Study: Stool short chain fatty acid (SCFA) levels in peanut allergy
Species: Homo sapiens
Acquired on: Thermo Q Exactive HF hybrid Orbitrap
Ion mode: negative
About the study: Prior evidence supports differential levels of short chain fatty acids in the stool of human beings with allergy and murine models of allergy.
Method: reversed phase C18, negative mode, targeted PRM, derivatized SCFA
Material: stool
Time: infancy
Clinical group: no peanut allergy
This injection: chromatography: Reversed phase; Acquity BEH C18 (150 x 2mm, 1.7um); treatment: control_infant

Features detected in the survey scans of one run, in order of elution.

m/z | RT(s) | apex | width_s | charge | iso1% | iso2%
339.9121 | 438 | 9.5e3 | 4 | - | - | -
214.1447 | 438 | 9.4e3 | 4 | - | - | -
316.8969 | 438 | 5.3e3 | 6 | - | - | -
226.8711 | 438 | 5.2e3 | 30 | - | - | -
308.9361 | 438 | 5.1e3 | 3 | - | - | -
180.8129 | 439 | 6.1e3 | 4 | - | - | -
302.0554 | 439 | 4.9e3 | 2 | - | - | -
234.0522 | 439 | 1.8e4 | 4 | - | - | -
179.0457 | 439 | 1.6e4 | 3 | - | - | -
329.0744 | 439 | 1.3e4 | 4 | - | - | -
235.9920 | 439 | 1.2e4 | 2 | - | - | -
199.8989 | 439 | 1.1e4 | 5 | - | - | -
183.9127 | 440 | 6.6e3 | 17 | - | - | -
306.0501 | 440 | 1.9e4 | 3 | - | - | -
300.9324 | 440 | 4.9e3 | 2 | - | - | -
277.9370 | 440 | 4.8e3 | 7 | - | - | -
311.0824 | 441 | 8.3e3 | 2 | - | - | -
420.2149 | 441 | 7.6e3 | 3 | - | - | -
180.9307 | 441 | 6.9e3 | 1 | - | - | -
379.0763 | 441 | 6.2e3 | 32 | - | - | -
300.0742 | 441 | 5.4e3 | 2 | - | - | -
291.8655 | 441 | 5.1e3 | 6 | - | - | -
355.8936 | 441 | 4.8e3 | 5 | - | - | -
235.9899 | 441 | 1.6e4 | 4 | - | - | -
201.1130 | 441 | 5.4e3 | 6 | - | - | -
194.9664 | 441 | 5.2e3 | 2 | - | - | -
254.9267 | 441 | 4.8e3 | 3 | - | - | -
181.0155 | 441 | 1.1e4 | 4 | - | - | -
190.9749 | 441 | 5.7e3 | 36 | - | - | -
210.9294 | 441 | 4.9e3 | 3 | - | - | -
174.9964 | 441 | 2.3e4 | 4 | - | - | -
340.0226 | 441 | 9.0e3 | 3 | - | - | -
168.9054 | 441 | 6.7e3 | 1 | - | - | -
323.9387 | 441 | 5.8e3 | 7 | - | - | -
284.9324 | 441 | 5.6e3 | 9 | - | - | -
193.9318 | 441 | 5.6e3 | 2 | - | - | -
278.9715 | 441 | 5.5e3 | 4 | - | - | -
166.9073 | 442 | 2.2e4 | 70 | - | - | -
403.8792 | 442 | 1.1e4 | 67 | - | - | -
301.9347 | 442 | 9.3e3 | 32 | - | - | -
334.0687 | 442 | 7.0e3 | 2 | - | - | -
155.8734 | 442 | 6.4e3 | 49 | - | - | -
161.8842 | 442 | 5.3e3 | 6 | - | - | -
282.8801 | 442 | 5.1e3 | 9 | - | - | -
297.8276 | 442 | 5.3e3 | 8 | - | - | -
363.8940 | 442 | 4.9e3 | 3 | - | - | -
199.8988 | 442 | 1.1e4 | 3 | - | - | -
224.9134 | 442 | 9.7e3 | 63 | - | - | -
180.8122 | 442 | 7.9e3 | 22 | - | - | -
305.8611 | 442 | 6.8e3 | 63 | - | - | -
400.9100 | 442 | 5.2e3 | 3 | - | - | -
389.8923 | 442 | 5.1e3 | 6 | - | - | -
210.9284 | 442 | 4.9e3 | 2 | - | - | -
159.8861 | 443 | 1.2e4 | 63 | - | - | -
273.9237 | 443 | 8.7e3 | 63 | - | - | -
475.8606 | 443 | 6.1e3 | 36 | - | - | -
226.9005 | 443 | 6.1e3 | 7 | - | - | -
301.0310 | 443 | 5.5e3 | 7 | - | - | -
369.9224 | 443 | 5.1e3 | 12 | - | - | -
368.1219 | 443 | 5.1e3 | 1 | - | - | -
332.1216 | 443 | 7.0e3 | 3 | - | - | -
171.0194 | 443 | 5.6e3 | 11 | - | - | -
359.1407 | 443 | 1.2e4 | 4 | - | - | -
367.9071 | 443 | 9.8e3 | 65 | - | - | -
168.9055 | 443 | 9.4e3 | 3 | - | - | -
295.8822 | 443 | 7.6e3 | 62 | - | - | -
199.0973 | 443 | 7.2e3 | 29 | - | - | -
278.0787 | 443 | 6.6e3 | 2 | - | - | -
298.8749 | 443 | 5.3e3 | 12 | - | - | -
174.9141 | 444 | 2.3e4 | 4 | - | - | -
235.8612 | 444 | 1.6e4 | 4 | - | - | -
384.8630 | 444 | 8.0e3 | 63 | - | - | -
233.0681 | 444 | 6.9e3 | 2 | - | - | -
156.8945 | 444 | 6.7e3 | 12 | - | - | -
165.0186 | 444 | 4.9e3 | 10 | - | - | -
324.8827 | 444 | 5.4e3 | 10 | - | - | -
482.8125 | 444 | 5.0e3 | 5 | - | - | -
215.0097 | 444 | 2.0e4 | 1 | - | - | -
155.0706 | 444 | 6.9e3 | 30 | - | - | -
320.8648 | 444 | 6.2e3 | 6 | - | - | -
282.1100 | 445 | 8.4e3 | 3 | - | - | -
199.0585 | 445 | 7.9e3 | 51 | - | - | -
189.8577 | 445 | 5.5e3 | 42 | - | - | -
296.8907 | 445 | 5.0e3 | 18 | - | - | -
225.9156 | 445 | 6.2e3 | 18 | - | - | -
293.1261 | 445 | 5.9e3 | 2 | - | - | -
235.9903 | 445 | 1.6e4 | 9 | - | - | -
263.8897 | 445 | 7.4e3 | 62 | - | - | -
188.8872 | 445 | 4.9e3 | 3 | - | - | -
249.9422 | 445 | 4.8e3 | 6 | - | - | -
385.9397 | 446 | 7.3e3 | 15 | - | - | -
158.0145 | 446 | 5.0e3 | 3 | - | - | -
168.0020 | 446 | 2.3e4 | 60 | - | - | -
229.9373 | 446 | 1.0e4 | 32 | - | - | -
168.9053 | 446 | 7.2e3 | 6 | - | - | -
169.0864 | 446 | 5.9e3 | 31 | - | - | -
189.8703 | 446 | 5.2e3 | 2 | - | - | -
291.8655 | 446 | 4.8e3 | 4 | - | - | -
339.9121 | 447 | 8.1e3 | 8 | - | - | -
190.8880 | 447 | 5.4e3 | 11 | - | - | -
293.8853 | 447 | 1.9e4 | 66 | - | - | -
174.0015 | 447 | 8.1e3 | 64 | - | - | -
168.9197 | 447 | 5.4e3 | 16 | - | - | -
423.8438 | 447 | 5.2e3 | 4 | - | - | -
207.8365 | 447 | 2.3e4 | 63 | - | - | -
363.8895 | 447 | 6.1e3 | 7 | - | - | -
254.9267 | 447 | 5.3e3 | 4 | - | - | -
174.9334 | 447 | 4.9e3 | 2 | - | - | -
165.9313 | 448 | 6.1e3 | 7 | - | - | -
284.9547 | 448 | 5.4e3 | 23 | - | - | -
231.9556 | 448 | 4.9e3 | 6 | - | - | -
179.0345 | 448 | 7.9e3 | 37 | - | - | -
388.0943 | 448 | 5.5e3 | 2 | - | - | -
287.9131 | 448 | 5.3e3 | 19 | - | - | -
418.8468 | 448 | 5.1e3 | 3 | - | - | -
325.0981 | 448 | 2.3e4 | 3 | - | - | -
187.8606 | 448 | 7.2e3 | 62 | - | - | -
207.9842 | 448 | 7.1e3 | 9 | - | - | -
354.8971 | 448 | 6.0e3 | 12 | - | - | -
391.8887 | 448 | 5.9e3 | 12 | - | - | -
174.9965 | 448 | 2.3e4 | 10 | - | - | -
178.0253 | 448 | 1.4e4 | 3 | - | - | -
326.8550 | 448 | 7.8e3 | 54 | - | - | -
165.9313 | 448 | 7.0e3 | 6 | - | - | -
290.9496 | 448 | 5.1e3 | 3 | - | - | -
380.9235 | 448 | 5.0e3 | 3 | - | - | -
237.9562 | 448 | 5.0e3 | 10 | - | - | -
489.8719 | 449 | 6.5e3 | 43 | - | - | -
178.9936 | 449 | 5.9e3 | 18 | - | - | -
250.8877 | 449 | 5.3e3 | 9 | - | - | -
249.9051 | 449 | 5.0e3 | 2 | - | - | -
264.8726 | 449 | 4.9e3 | 3 | - | - | -
210.9287 | 449 | 4.8e3 | 12 | - | - | -
181.0157 | 449 | 1.1e4 | 10 | - | - | -
243.0107 | 449 | 6.4e3 | 15 | - | - | -
162.9819 | 449 | 5.4e3 | 25 | - | - | -
345.8648 | 449 | 5.2e3 | 25 | - | - | -
180.9121 | 449 | 4.8e3 | 14 | - | - | -
183.9127 | 449 | 4.8e3 | 7 | - | - | -
342.9481 | 449 | 1.3e4 | 64 | - | - | -
186.9335 | 449 | 5.3e3 | 4 | - | - | -
168.9484 | 450 | 5.3e3 | 6 | - | - | -
327.9073 | 450 | 5.3e3 | 4 | - | - | -
165.0187 | 450 | 5.1e3 | 4 | - | - | -
227.9668 | 450 | 4.9e3 | 18 | - | - | -
318.9527 | 450 | 4.8e3 | 10 | - | - | -
310.1050 | 450 | 5.6e3 | 3 | - | - | -
308.8989 | 450 | 5.5e3 | 17 | - | - | -
389.1802 | 451 | 7.6e3 | 10 | - | - | -
254.9418 | 451 | 5.8e3 | 45 | - | - | -
369.8613 | 451 | 1.1e4 | 36 | - | - | -
159.8932 | 451 | 5.6e3 | 12 | - | - | -
286.0838 | 452 | 2.3e4 | 3 | - | - | -
267.8484 | 452 | 1.0e4 | 7 | - | - | -
339.9115 | 452 | 8.2e3 | 4 | - | - | -
308.9075 | 452 | 4.9e3 | 4 | - | - | -
294.9154 | 452 | 4.9e3 | 12 | - | - | -
283.9297 | 452 | 4.9e3 | 4 | - | - | -
414.8907 | 452 | 6.6e3 | 48 | - | - | -
401.9262 | 453 | 8.7e3 | 49 | - | - | -
411.8554 | 453 | 5.9e3 | 13 | - | - | -
196.0248 | 453 | 8.3e3 | 9 | - | - | -
180.8125 | 453 | 7.7e3 | 23 | - | - | -
227.9668 | 454 | 6.3e3 | 4 | - | - | -
226.9002 | 454 | 5.7e3 | 6 | - | - | -
174.9140 | 454 | 2.2e4 | 6 | - | - | -
235.8615 | 454 | 1.5e4 | 4 | - | - | -
209.9351 | 454 | 1.5e4 | 66 | - | - | -
188.9488 | 454 | 7.2e3 | 20 | - | - | -
257.8195 | 454 | 6.8e3 | 48 | - | - | -
421.8431 | 454 | 6.4e3 | 16 | - | - | -
260.9204 | 454 | 5.9e3 | 3 | - | - | -
356.9415 | 454 | 5.8e3 | 20 | - | - | -
301.0311 | 454 | 5.5e3 | 19 | - | - | -
290.9716 | 454 | 5.4e3 | 21 | - | - | -
250.8878 | 454 | 5.1e3 | 14 | - | - | -
350.8589 | 454 | 9.9e3 | 61 | - | - | -
208.0362 | 454 | 7.7e3 | 2 | - | - | -
290.9496 | 454 | 5.6e3 | 24 | - | - | -
327.9074 | 454 | 4.9e3 | 2 | - | - | -
342.8254 | 455 | 6.8e3 | 27 | - | - | -
324.8827 | 455 | 6.2e3 | 29 | - | - | -
174.9970 | 455 | 2.2e4 | 2 | - | - | -
235.9910 | 455 | 1.5e4 | 2 | - | - | -
181.0163 | 455 | 1.0e4 | 2 | - | - | -
339.9109 | 455 | 8.4e3 | 9 | - | - | -
207.9847 | 455 | 6.0e3 | 3 | - | - | -
197.9228 | 455 | 6.1e3 | 37 | - | - | -
300.9196 | 455 | 6.0e3 | 25 | - | - | -
171.0194 | 455 | 5.7e3 | 2 | - | - | -
177.9517 | 455 | 5.5e3 | 19 | - | - | -
395.9092 | 455 | 1.0e4 | 42 | - | - | -
407.8728 | 455 | 9.9e3 | 39 | - | - | -
392.7814 | 455 | 5.6e3 | 8 | - | - | -
174.9148 | 456 | 2.2e4 | 2 | - | - | -
226.9004 | 456 | 6.0e3 | 10 | - | - | -
482.8126 | 456 | 5.3e3 | 9 | - | - | -
199.0021 | 456 | 5.2e3 | 21 | - | - | -
210.9290 | 456 | 4.8e3 | 8 | - | - | -
199.8991 | 456 | 1.2e4 | 4 | - | - | -
